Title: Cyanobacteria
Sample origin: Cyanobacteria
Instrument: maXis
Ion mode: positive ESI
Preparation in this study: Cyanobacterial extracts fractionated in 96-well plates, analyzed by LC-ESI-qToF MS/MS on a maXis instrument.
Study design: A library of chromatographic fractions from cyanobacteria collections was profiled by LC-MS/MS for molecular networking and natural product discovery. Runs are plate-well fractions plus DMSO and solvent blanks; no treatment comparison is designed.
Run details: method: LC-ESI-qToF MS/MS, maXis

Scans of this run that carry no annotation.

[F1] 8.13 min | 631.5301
```
144.8900[642]
158.9671[691]
287.0864[852]
295.1172[963]
301.1727[630]
390.2361[766]
409.1886[679]
449.3397[617]
507.2173[617]
555.2451[728]
575.3815[654]
581.2127[1000]
588.2687[913]
610.4649[864]
```

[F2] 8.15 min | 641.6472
```
263.1667[313]
297.1493[325]
313.1725[301]
413.2261[301]
481.2739[307]
524.2665[301]
539.2200[301]
564.3137[325]
627.3872[361]
638.4114[380]
639.2761[1000]
639.4037[813]
639.5319[301]
639.5974[307]
```

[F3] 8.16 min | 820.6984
```
297.0620[535]
367.1331[535]
385.1398[1000]
395.1635[658]
453.1701[570]
464.6812[930]
557.2131[544]
591.2499[544]
677.2592[614]
739.3137[544]
768.3117[605]
768.8298[658]
784.8330[535]
818.3339[912]
```

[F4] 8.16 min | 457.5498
```
95.0870[797]
163.1488[734]
171.0710[797]
211.0984[844]
224.0496[672]
230.9555[781]
295.1358[687]
323.1565[891]
324.1086[719]
345.0122[750]
400.7022[891]
419.6826[719]
451.2312[703]
455.2695[1000]
```

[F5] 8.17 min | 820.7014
```
155.0734[376]
278.0873[421]
281.0955[606]
309.1366[498]
311.1372[357]
367.1373[439]
395.1716[507]
493.1791[389]
539.2130[435]
557.2147[502]
720.7849[435]
784.8393[385]
817.3352[1000]
817.8505[566]
```

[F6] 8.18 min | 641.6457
```
123.0797[392]
165.0506[458]
197.0636[375]
198.1041[358]
231.0677[425]
235.1447[433]
243.1699[417]
396.0915[408]
492.1966[384]
599.3243[367]
633.2679[450]
638.4512[384]
639.2941[625]
639.4073[1000]
```

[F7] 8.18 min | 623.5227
```
241.1634[360]
251.2131[366]
275.1621[354]
437.7070[331]
489.1849[413]
491.2147[558]
501.2246[372]
505.2193[384]
531.2134[541]
547.2305[1000]
549.2214[395]
551.2238[384]
563.2329[709]
576.2175[331]
```

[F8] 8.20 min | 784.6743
```
281.0981[408]
299.1165[527]
309.1274[846]
399.1593[545]
409.1815[379]
481.2072[396]
557.2203[426]
727.8044[385]
732.3092[586]
739.3145[432]
748.3071[367]
781.3170[621]
781.8103[515]
782.3198[1000]
```

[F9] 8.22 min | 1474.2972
```
63.0366[923]
163.0751[981]
226.9511[846]
407.7955[884]
549.2515[808]
651.5898[808]
661.3685[846]
721.3611[827]
793.8336[827]
1097.9395[827]
1187.5168[846]
1373.0135[1000]
1439.4272[865]
1444.3311[923]
```

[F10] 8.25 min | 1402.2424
```
325.2713[600]
327.2265[494]
345.2423[553]
458.2721[612]
551.2555[576]
637.2560[576]
639.2799[635]
667.4997[612]
697.4666[600]
837.5349[588]
897.5597[541]
915.4308[564]
1025.4498[1000]
1393.7848[529]
```

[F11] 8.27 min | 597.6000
```
109.0985[816]
157.0319[949]
197.1315[783]
228.1048[833]
294.9527[850]
298.1498[783]
319.1357[1000]
325.3402[783]
379.1502[866]
388.1965[783]
489.8220[783]
543.8812[900]
581.4236[833]
595.3850[983]
```

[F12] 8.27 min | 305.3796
```
109.0982[92]
121.1013[117]
125.1299[90]
135.1171[115]
149.1323[102]
151.1460[109]
163.1460[95]
175.1503[84]
177.1642[142]
203.1769[127]
259.2433[1000]
260.2432[290]
287.2359[346]
288.2411[89]
```

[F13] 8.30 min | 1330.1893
```
149.0956[962]
255.1784[962]
533.2604[923]
543.1949[827]
627.2732[1000]
671.3161[1000]
672.3119[923]
673.3132[866]
695.3249[808]
748.4437[962]
941.4438[846]
1289.1086[808]
1326.7231[827]
1328.6808[885]
```

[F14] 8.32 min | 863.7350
```
385.1461[250]
471.1809[283]
539.2100[277]
625.2382[267]
711.2852[257]
768.3137[260]
769.3047[300]
797.3427[270]
811.8394[233]
812.3436[283]
860.3469[586]
860.8643[1000]
861.3577[283]
861.8715[460]
```

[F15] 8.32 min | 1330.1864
```
301.6919[525]
306.1809[512]
331.1910[537]
361.2030[625]
391.0199[637]
595.2700[537]
625.2662[1000]
627.2650[537]
709.4421[588]
739.0270[625]
819.8187[537]
856.6296[562]
867.3851[637]
1039.4573[550]
```

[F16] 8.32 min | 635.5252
```
362.9189[448]
366.2085[383]
504.2497[546]
520.2047[448]
544.2063[779]
546.2231[403]
548.2028[1000]
561.2540[468]
562.2460[461]
563.2622[461]
575.2260[481]
632.4290[403]
632.7489[409]
633.4484[481]
```

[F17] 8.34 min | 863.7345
```
226.9581[713]
367.1335[480]
385.1499[513]
395.1764[487]
472.1958[513]
481.2068[540]
720.2980[560]
725.7953[713]
806.3243[487]
827.3508[494]
827.8507[1000]
860.3490[667]
860.8677[674]
861.3686[487]
```

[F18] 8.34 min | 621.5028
```
281.1876[219]
472.2243[231]
473.2318[523]
474.2417[1000]
489.2224[274]
490.2272[283]
499.2192[271]
500.2202[362]
501.2213[301]
534.2301[514]
538.2589[319]
565.2450[344]
619.2290[307]
619.4138[228]
```

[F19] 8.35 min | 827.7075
```
226.9551[441]
281.1009[286]
395.1642[486]
518.2877[273]
697.3969[469]
727.2896[322]
729.2900[278]
732.3112[314]
824.3246[384]
824.5228[343]
824.8454[1000]
825.4747[490]
825.5421[314]
825.8481[314]
```

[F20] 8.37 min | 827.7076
```
223.0898[205]
453.1725[241]
481.2057[270]
689.2808[215]
697.3919[212]
720.2930[212]
727.3015[297]
739.4111[215]
755.4366[310]
756.4294[225]
780.4327[231]
824.3427[316]
824.8894[248]
825.4739[1000]
```

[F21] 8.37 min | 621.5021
```
472.2226[651]
473.2357[361]
474.2372[651]
475.2457[725]
487.2031[350]
489.2273[470]
490.2272[500]
491.2469[395]
499.2139[301]
502.2361[297]
534.2264[590]
547.2294[316]
565.2436[293]
619.2133[1000]
```

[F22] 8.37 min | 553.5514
```
152.9494[625]
191.0330[738]
219.1397[738]
232.0709[625]
237.1670[663]
242.1667[600]
276.0959[638]
293.1530[613]
320.6911[688]
384.2391[700]
469.2000[613]
490.2802[638]
532.7825[613]
551.2592[1000]
```

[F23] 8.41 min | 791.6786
```
242.1175[700]
409.1940[813]
427.6970[713]
481.2073[688]
499.2081[713]
596.3647[763]
639.7678[725]
641.2686[738]
653.2861[1000]
691.2402[675]
696.8021[675]
721.3020[850]
789.4549[700]
789.5361[925]
```

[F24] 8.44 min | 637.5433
```
158.9706[193]
175.0853[201]
389.1936[193]
465.2436[272]
465.3251[208]
545.2148[233]
559.2258[330]
563.2285[1000]
564.2297[502]
569.3812[502]
570.3987[265]
609.2657[233]
619.2552[351]
634.4409[237]
```

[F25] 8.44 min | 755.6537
```
163.1118[415]
235.0637[472]
295.1138[715]
381.1411[529]
421.1624[488]
495.2157[593]
751.4579[577]
751.5302[585]
752.3219[1000]
752.4695[431]
752.8209[699]
753.3282[472]
753.4683[512]
753.5621[496]
```

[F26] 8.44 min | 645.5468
```
145.0993[804]
203.0539[804]
213.0355[875]
232.1140[857]
315.0931[857]
360.2442[857]
372.2124[840]
457.1458[821]
506.2574[911]
515.2740[929]
516.2230[857]
581.2201[1000]
636.3348[804]
642.3961[947]
```

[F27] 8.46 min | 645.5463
```
158.9681[287]
376.2505[259]
483.3092[309]
504.2626[264]
513.2390[264]
518.2369[259]
537.2181[1000]
549.0408[309]
555.2320[674]
571.2392[292]
581.2135[320]
582.2162[753]
588.1132[303]
606.3631[298]
```

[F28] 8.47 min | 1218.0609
```
531.2421[23]
560.2350[30]
591.2559[42]
609.2687[1000]
610.2738[401]
611.2797[103]
612.2760[23]
623.2828[25]
624.2907[25]
631.2582[36]
```

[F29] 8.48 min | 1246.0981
```
196.1217[83]
303.1844[76]
385.1061[89]
468.9249[72]
591.2685[76]
605.2729[117]
609.2723[441]
610.2727[89]
611.0958[72]
623.2885[1000]
624.2892[389]
625.2973[121]
653.4039[72]
803.1675[80]
```

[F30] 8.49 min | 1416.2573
```
243.9416[891]
399.1532[818]
593.6857[945]
605.2712[1000]
610.5749[818]
624.2908[800]
681.3188[836]
930.1599[855]
954.4644[855]
967.5046[855]
1257.1826[873]
1373.2745[891]
1402.6680[800]
1414.3479[818]
```

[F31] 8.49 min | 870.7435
```
223.0992[896]
342.1342[614]
365.1178[604]
395.1667[948]
414.1612[760]
464.1930[656]
566.9539[667]
567.2394[677]
699.3909[698]
727.3003[562]
727.7941[1000]
732.3211[802]
782.3322[573]
867.8781[750]
```

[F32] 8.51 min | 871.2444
```
223.0935[480]
395.1696[1000]
557.2125[527]
558.2224[606]
643.2493[590]
732.8090[504]
753.3262[520]
770.3100[590]
867.3639[921]
867.5579[559]
867.8558[913]
868.5376[543]
869.4037[559]
869.5242[622]
```

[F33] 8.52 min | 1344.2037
```
189.1297[610]
252.1558[625]
443.8976[656]
523.2600[688]
771.3409[781]
857.4087[703]
939.5306[766]
953.6298[1000]
1016.6331[656]
1018.6263[656]
1064.5343[844]
1078.2577[625]
1132.7909[625]
1187.0027[688]
```

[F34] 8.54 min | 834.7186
```
155.0650[647]
288.9151[676]
399.1554[752]
507.7029[543]
553.2123[581]
639.3732[571]
653.2767[1000]
808.8563[552]
819.5003[610]
831.3898[686]
831.8312[867]
832.3518[695]
832.5222[838]
832.8227[571]
```

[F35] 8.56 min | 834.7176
```
171.1186[508]
226.9451[775]
288.9178[792]
409.1826[508]
416.1495[508]
441.2250[558]
539.2021[658]
627.3767[641]
639.3651[608]
691.2908[792]
696.3034[517]
729.3011[808]
831.3447[909]
831.8500[1000]
```

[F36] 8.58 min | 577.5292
```
93.0669[464]
148.9866[446]
282.3174[446]
295.1721[573]
321.1766[491]
381.2502[473]
475.2142[446]
486.9516[509]
507.2658[664]
535.2663[1000]
536.2621[537]
548.2390[691]
549.2872[564]
558.2930[482]
```

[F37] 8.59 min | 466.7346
```
161.0953[728]
187.1670[657]
344.1246[628]
356.2935[643]
357.1918[571]
389.3234[814]
397.3742[586]
406.1607[685]
408.3332[643]
413.7552[586]
421.1423[643]
431.4337[543]
432.4263[628]
464.3087[1000]
```

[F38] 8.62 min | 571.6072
```
153.0727[583]
253.1041[469]
295.2471[438]
341.2548[531]
346.2538[521]
357.2178[438]
385.4028[552]
401.2324[562]
539.5101[521]
540.8560[458]
552.4028[521]
569.3072[1000]
569.4327[458]
569.8616[625]
```

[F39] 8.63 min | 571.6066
```
69.8836[510]
154.1500[500]
195.1136[529]
221.1528[480]
369.1999[480]
401.2236[1000]
427.2342[529]
439.2415[686]
441.9606[539]
466.1869[480]
478.2160[539]
569.3096[520]
569.3679[618]
569.3865[657]
```

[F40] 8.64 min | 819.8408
```
129.0674[701]
270.1106[417]
301.0839[409]
346.1691[1000]
347.1642[409]
381.2631[402]
473.6709[409]
498.3127[732]
545.3618[394]
563.2487[551]
601.0076[425]
735.4354[394]
773.4565[520]
787.3575[402]
```

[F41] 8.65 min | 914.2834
```
226.9431[738]
385.1448[964]
399.2077[750]
451.3939[727]
453.1772[869]
472.1859[869]
485.1954[964]
582.2537[738]
653.2778[1000]
732.3298[715]
813.3769[738]
816.8708[727]
910.3823[703]
911.6400[703]
```

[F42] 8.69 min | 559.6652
```
153.1291[971]
189.0496[638]
226.9642[811]
256.1295[623]
315.8206[580]
379.8401[638]
424.8531[609]
435.3099[681]
443.1332[768]
450.1688[594]
472.8403[797]
527.3306[580]
545.4333[652]
557.4204[1000]
```

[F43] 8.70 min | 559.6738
```
149.0957[428]
220.9345[1000]
248.0516[438]
395.2623[457]
425.2887[543]
440.7411[514]
473.5726[505]
475.1501[486]
479.2666[543]
505.8409[591]
532.3423[476]
544.5132[457]
556.8171[524]
557.4116[904]
```

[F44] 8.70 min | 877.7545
```
180.1130[650]
265.3350[662]
274.1389[714]
293.1037[806]
381.1448[793]
485.1983[753]
521.3261[662]
630.3753[662]
725.3207[689]
754.4116[779]
825.8484[662]
858.4971[689]
874.8461[1000]
875.4701[741]
```

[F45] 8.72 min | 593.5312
```
460.2248[263]
461.2308[132]
473.2296[91]
487.2502[153]
505.2202[158]
531.2355[101]
532.2474[108]
533.2538[546]
534.2536[154]
564.2339[89]
574.5148[88]
590.2501[142]
591.2590[1000]
591.3906[91]
```

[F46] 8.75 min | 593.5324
```
274.1869[121]
460.2184[240]
461.2318[209]
491.2097[132]
492.2508[183]
505.2221[120]
506.2250[126]
519.2440[155]
533.2529[1000]
534.2574[721]
535.2602[142]
564.2336[150]
590.2390[250]
591.2540[744]
```

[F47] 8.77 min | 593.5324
```
260.2506[148]
447.2106[195]
461.2243[176]
520.2394[152]
531.2302[155]
533.2560[1000]
534.2554[495]
559.4595[162]
564.2795[188]
564.4104[131]
565.2730[181]
590.2496[402]
591.2580[245]
591.3862[207]
```

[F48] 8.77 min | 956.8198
```
228.1225[495]
231.0925[514]
275.1605[486]
385.1345[647]
450.1599[514]
514.2070[476]
667.3050[533]
729.3060[476]
754.3140[486]
770.8066[476]
792.6317[505]
824.8801[524]
953.3981[1000]
953.8925[695]
```

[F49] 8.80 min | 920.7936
```
173.1340[495]
185.2162[505]
409.3224[815]
411.0582[515]
415.2613[495]
463.3859[650]
472.3528[583]
697.6299[942]
744.6132[573]
777.5724[1000]
779.5922[573]
783.5815[505]
917.6876[515]
918.1874[815]
```

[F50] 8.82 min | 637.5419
```
491.4076[235]
492.4102[152]
501.3953[169]
502.3969[79]
503.3776[65]
505.4297[63]
521.3874[50]
535.4084[104]
536.4175[68]
550.4398[1000]
551.4431[385]
552.4493[105]
563.4139[213]
564.4178[64]
```

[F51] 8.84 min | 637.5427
```
491.2433[330]
492.2462[111]
493.2481[38]
501.2256[130]
502.2289[44]
505.2545[49]
506.2612[31]
535.2331[126]
536.2360[73]
550.2570[1000]
551.2595[493]
552.2605[49]
563.2275[121]
564.2326[63]
```

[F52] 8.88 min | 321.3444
```
200.0815[169]
209.1059[112]
222.0960[104]
236.0915[136]
237.0994[154]
245.1172[98]
250.7412[110]
251.1176[1000]
258.1259[163]
259.1207[228]
267.1312[290]
274.1404[321]
280.1193[116]
303.1233[128]
```

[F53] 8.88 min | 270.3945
```
122.0580[738]
135.0747[656]
141.1309[672]
171.1187[607]
229.2121[722]
232.1103[1000]
244.8743[705]
```

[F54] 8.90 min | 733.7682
```
164.0660[377]
209.0720[363]
215.1315[349]
259.1256[555]
309.0502[342]
328.1542[377]
443.3724[445]
456.6986[390]
477.2054[431]
497.3076[1000]
509.2386[493]
515.2825[342]
729.4633[466]
731.3455[623]
```

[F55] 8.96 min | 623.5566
```
474.2306[428]
503.2462[474]
516.2350[324]
531.2409[856]
533.2488[456]
549.2490[321]
550.2594[312]
551.2666[667]
559.2328[514]
583.3963[633]
584.4038[376]
605.2803[1000]
621.3881[590]
621.4890[336]
```

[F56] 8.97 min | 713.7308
```
375.2196[189]
383.8136[202]
427.2844[189]
428.3297[194]
474.3846[311]
483.3253[194]
543.2937[1000]
544.2957[641]
550.4436[198]
599.3699[250]
706.3452[210]
710.5778[395]
711.4321[322]
711.4837[278]
```

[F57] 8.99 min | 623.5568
```
449.2385[503]
485.2305[778]
486.2018[479]
516.2460[533]
531.2363[527]
549.2454[449]
550.2559[1000]
551.2614[593]
552.2612[676]
559.2312[940]
578.2474[575]
583.3970[785]
605.2784[539]
620.4714[599]
```

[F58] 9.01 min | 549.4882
```
357.6682[145]
421.2345[571]
447.1776[215]
461.1931[426]
462.2013[194]
476.2189[988]
477.2238[513]
478.2316[201]
488.2210[300]
493.2565[325]
503.2435[1000]
504.2469[260]
521.2525[641]
522.2531[185]
```

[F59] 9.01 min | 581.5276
```
231.1318[154]
285.1519[151]
449.2298[451]
463.2188[182]
476.2187[434]
477.2254[154]
477.2638[191]
503.2400[185]
521.2589[286]
537.2675[196]
549.2490[1000]
550.2546[636]
553.2796[263]
579.3851[210]
```

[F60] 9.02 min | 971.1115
```
243.1240[573]
244.1739[610]
267.1171[549]
295.0856[756]
409.2288[549]
579.1987[646]
653.3815[585]
673.3636[536]
713.2951[561]
804.4795[573]
835.5213[561]
967.6888[1000]
968.6788[707]
969.6022[707]
```
